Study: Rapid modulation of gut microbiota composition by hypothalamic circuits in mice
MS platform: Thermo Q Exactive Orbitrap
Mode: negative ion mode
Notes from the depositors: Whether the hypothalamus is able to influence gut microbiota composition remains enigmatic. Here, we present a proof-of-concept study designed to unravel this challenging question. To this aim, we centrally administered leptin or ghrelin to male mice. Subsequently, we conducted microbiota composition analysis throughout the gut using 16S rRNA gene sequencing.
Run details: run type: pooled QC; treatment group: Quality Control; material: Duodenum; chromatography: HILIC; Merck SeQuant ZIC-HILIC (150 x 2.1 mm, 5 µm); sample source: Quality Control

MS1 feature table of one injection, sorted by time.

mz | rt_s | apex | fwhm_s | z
157.9322 | 610 | 9.7e4 | 51 | -
133.0238 | 610 | 7.7e4 | 16 | -
327.0943 | 610 | 6.4e4 | 28 | -
178.9782 | 610 | 5.2e4 | 35 | -
191.0574 | 610 | 5.1e4 | 25 | -
133.0111 | 613 | 2.7e5 | 28 | -
345.1782 | 613 | 2.4e5 | 22 | -
203.9372 | 613 | 1.7e5 | 28 | -
208.9351 | 613 | 1.7e5 | 25 | -
381.1539 | 613 | 1.1e5 | 22 | -
236.0779 | 613 | 9.0e4 | 25 | -
175.9428 | 613 | 7.7e4 | 38 | -
255.2331 | 613 | 5.2e4 | 32 | -
177.9138 | 613 | 4.8e4 | 16 | -
287.0519 | 616 | 6.9e5 | 13 | -
244.1303 | 616 | 6.1e5 | 13 | -
158.8478 | 616 | 5.5e5 | 22 | -
229.9375 | 616 | 5.3e5 | 28 | -
405.1450 | 616 | 5.2e5 | 13 | -
254.0154 | 616 | 5.1e5 | 25 | -
187.8618 | 616 | 5.0e5 | 22 | -
221.9033 | 616 | 4.3e5 | 25 | -
189.8588 | 616 | 3.0e5 | 25 | -
233.9303 | 616 | 3.0e5 | 25 | -
164.9874 | 616 | 3.0e5 | 13 | -
267.9525 | 616 | 2.6e5 | 28 | -
280.1068 | 616 | 2.0e5 | 13 | -
184.9935 | 616 | 1.9e5 | 16 | -
258.1457 | 616 | 1.7e5 | 13 | -
188.9427 | 616 | 1.4e5 | 28 | -
78.9192 | 616 | 1.2e5 | 19 | -
258.8188 | 616 | 1.2e5 | 22 | -
187.0388 | 616 | 9.3e4 | 29 | -
164.0132 | 616 | 9.2e4 | 25 | -
196.8120 | 616 | 8.1e4 | 22 | -
261.8131 | 616 | 7.5e4 | 22 | -
131.0726 | 616 | 6.6e4 | 35 | -
532.2611 | 616 | 6.3e4 | 19 | -
356.1056 | 616 | 6.3e4 | 32 | -
205.8402 | 616 | 6.3e4 | 19 | -
467.3012 | 616 | 5.6e4 | 35 | -
106.0239 | 616 | 5.4e4 | 41 | -
325.0416 | 616 | 5.2e4 | 45 | -
127.0050 | 616 | 4.8e4 | 29 | -
245.1143 | 620 | 6.6e5 | 13 | -
236.9714 | 620 | 6.4e5 | 16 | -
138.9719 | 620 | 6.3e5 | 10 | -
112.0417 | 620 | 5.8e5 | 25 | -
98.9499 | 620 | 5.7e5 | 19 | -
259.8159 | 620 | 4.5e5 | 16 | -
332.1253 | 620 | 3.8e5 | 13 | -
90.9812 | 620 | 3.7e5 | 28 | -
82.9546 | 620 | 3.1e5 | 19 | -
91.0269 | 620 | 2.9e5 | 25 | -
186.9347 | 620 | 2.0e5 | 28 | -
425.1808 | 620 | 1.3e5 | 28 | -
219.8460 | 620 | 1.3e5 | 19 | -
223.9006 | 620 | 1.2e5 | 22 | -
160.0449 | 620 | 1.2e5 | 25 | -
144.0314 | 620 | 1.1e5 | 32 | -
80.9784 | 620 | 1.0e5 | 19 | -
221.8428 | 620 | 9.8e4 | 22 | -
92.9755 | 620 | 9.5e4 | 67 | -
302.0732 | 620 | 9.1e4 | 22 | -
253.8269 | 620 | 9.1e4 | 22 | -
194.0257 | 620 | 8.4e4 | 16 | -
289.0675 | 620 | 8.1e4 | 32 | -
442.2307 | 620 | 7.6e4 | 35 | -
153.8698 | 620 | 6.6e4 | 32 | -
202.1094 | 620 | 6.1e4 | 48 | -
118.0061 | 620 | 5.5e4 | 57 | -
185.9483 | 620 | 5.1e4 | 35 | -
220.0187 | 620 | 4.7e4 | 22 | -
217.1198 | 623 | 7.1e5 | 13 | -
444.2100 | 623 | 4.8e5 | 19 | -
375.1887 | 623 | 3.6e5 | 13 | -
112.9891 | 623 | 2.5e5 | 22 | -
249.9423 | 623 | 2.4e5 | 32 | -
248.9219 | 623 | 2.2e5 | 22 | -
513.2673 | 623 | 1.9e5 | 19 | -
371.1939 | 623 | 1.4e5 | 19 | -
96.9611 | 623 | 1.2e5 | 19 | -
80.9172 | 623 | 9.8e4 | 48 | -
126.9063 | 623 | 9.7e4 | 38 | -
453.2855 | 623 | 7.6e4 | 41 | -
91.0218 | 623 | 6.9e4 | 92 | -
134.0505 | 623 | 6.7e4 | 32 | -
157.0378 | 623 | 6.3e4 | 22 | -
165.0567 | 623 | 6.1e4 | 51 | -
427.1784 | 623 | 5.4e4 | 13 | -
142.9449 | 623 | 5.2e4 | 28 | -
272.9920 | 623 | 4.9e4 | 19 | -
128.0189 | 623 | 4.1e4 | 19 | -
327.2540 | 623 | 3.7e4 | 19 | -
173.0466 | 623 | 3.6e4 | 16 | -
195.0517 | 626 | 9.5e5 | 35 | 1
154.9998 | 626 | 9.1e5 | 29 | 1
116.0730 | 626 | 7.9e5 | 54 | -
151.0272 | 626 | 6.7e5 | 89 | 1
146.0470 | 626 | 6.7e5 | 35 | -
318.1670 | 626 | 5.7e5 | 25 | 1
154.0157 | 626 | 5.4e5 | 38 | -
71.0139 | 626 | 5.2e5 | 19 | -
120.0137 | 626 | 5.1e5 | 16 | -
197.0674 | 626 | 4.1e5 | 32 | -
124.9563 | 626 | 4.0e5 | 16 | -
354.1438 | 626 | 3.3e5 | 9 | -
239.0774 | 626 | 3.3e5 | 38 | -
151.0623 | 626 | 3.3e5 | 35 | -
279.2328 | 626 | 3.1e5 | 57 | -
190.0552 | 626 | 2.8e5 | 32 | -
147.0309 | 626 | 2.7e5 | 38 | -
303.2328 | 626 | 2.6e5 | 44 | -
172.0989 | 626 | 2.5e5 | 41 | -
160.0626 | 626 | 2.1e5 | 35 | -
177.0413 | 626 | 2.0e5 | 83 | -
158.0833 | 626 | 2.0e5 | 73 | -
172.0262 | 626 | 2.0e5 | 16 | -
187.0984 | 626 | 1.6e5 | 32 | -
356.1411 | 626 | 1.4e5 | 19 | -
387.1887 | 626 | 1.2e5 | 22 | -
88.0046 | 626 | 1.2e5 | 44 | -
325.2385 | 626 | 1.1e5 | 35 | -
126.0321 | 626 | 1.1e5 | 70 | -
144.9245 | 626 | 9.8e4 | 16 | -
162.0241 | 626 | 9.2e4 | 19 | -
134.8959 | 626 | 8.6e4 | 16 | -
176.0396 | 626 | 8.2e4 | 54 | -
116.9299 | 626 | 8.1e4 | 16 | -
236.0052 | 626 | 7.7e4 | 25 | -
281.2485 | 626 | 7.7e4 | 57 | -
188.0936 | 626 | 7.4e4 | 44 | -
132.0137 | 626 | 6.5e4 | 29 | -
163.0623 | 626 | 4.8e4 | 19 | -
283.2638 | 626 | 4.8e4 | 22 | -
417.1992 | 626 | 4.4e4 | 19 | -
274.1404 | 629 | 3.3e5 | 19 | -
222.0269 | 629 | 2.2e5 | 32 | -
178.0519 | 629 | 2.0e5 | 41 | -
146.0834 | 629 | 1.8e5 | 22 | -
229.0484 | 629 | 1.7e5 | 10 | -
207.9948 | 629 | 1.4e5 | 13 | -
614.3176 | 629 | 1.4e5 | 25 | -
114.9275 | 629 | 1.3e5 | 13 | -
125.0005 | 629 | 1.2e5 | 25 | -
163.0412 | 629 | 1.1e5 | 80 | -
192.0674 | 629 | 1.0e5 | 95 | -
373.1731 | 629 | 9.0e4 | 16 | -
138.0208 | 629 | 8.8e4 | 74 | -
173.0829 | 629 | 7.3e4 | 57 | -
137.0256 | 629 | 7.0e4 | 25 | -
171.0787 | 629 | 6.7e4 | 51 | -
189.0414 | 629 | 6.2e4 | 35 | -
100.9345 | 629 | 6.1e4 | 25 | -
181.0377 | 629 | 4.9e4 | 22 | -
185.0574 | 629 | 4.1e4 | 48 | -
205.0658 | 632 | 5.3e5 | 10 | -
219.0150 | 632 | 5.0e5 | 38 | -
125.0369 | 632 | 1.2e5 | 35 | -
237.0618 | 632 | 1.1e5 | 51 | -
159.0310 | 632 | 7.9e4 | 19 | -
91.0132 | 632 | 7.2e4 | 13 | -
140.0367 | 632 | 4.3e4 | 38 | -
91.0275 | 635 | 3.6e5 | 45 | -
258.1456 | 635 | 2.3e5 | 19 | -
277.0863 | 635 | 1.1e5 | 13 | -
173.0577 | 635 | 6.6e4 | 35 | -
187.0731 | 635 | 4.8e4 | 29 | -
301.1517 | 639 | 3.2e5 | 25 | -
202.8928 | 639 | 2.6e5 | 19 | -
327.2330 | 639 | 1.3e5 | 38 | -
304.2364 | 639 | 6.8e4 | 98 | -
135.0464 | 639 | 5.7e4 | 38 | -
286.8534 | 642 | 4.7e5 | 16 | -
716.6907 | 642 | 4.2e5 | 16 | -
172.9866 | 642 | 3.3e5 | 22 | -
370.8150 | 642 | 2.9e5 | 13 | -
128.9999 | 642 | 2.9e5 | 22 | -
288.8507 | 642 | 2.6e5 | 13 | -
718.6888 | 642 | 2.3e5 | 16 | -
218.1038 | 642 | 2.0e5 | 35 | -
800.6525 | 642 | 2.0e5 | 16 | -
145.9509 | 642 | 1.4e5 | 22 | -
372.8124 | 642 | 1.4e5 | 16 | -
454.7761 | 642 | 1.3e5 | 13 | -
188.0572 | 642 | 1.3e5 | 44 | -
456.7727 | 642 | 1.2e5 | 13 | -
290.0646 | 642 | 1.1e5 | 13 | -
636.7258 | 642 | 1.0e5 | 16 | -
364.8702 | 642 | 9.3e4 | 16 | -
538.7362 | 642 | 8.8e4 | 16 | -
248.0777 | 642 | 8.2e4 | 63 | -
142.9764 | 642 | 8.1e4 | 13 | -
221.0307 | 642 | 6.2e4 | 60 | -
202.0364 | 642 | 5.9e4 | 22 | -
204.0672 | 642 | 5.8e4 | 32 | -
295.2278 | 642 | 5.7e4 | 32 | -
280.2361 | 642 | 5.6e4 | 63 | -
117.0571 | 642 | 4.2e4 | 73 | -
632.7290 | 645 | 8.8e5 | 16 | -
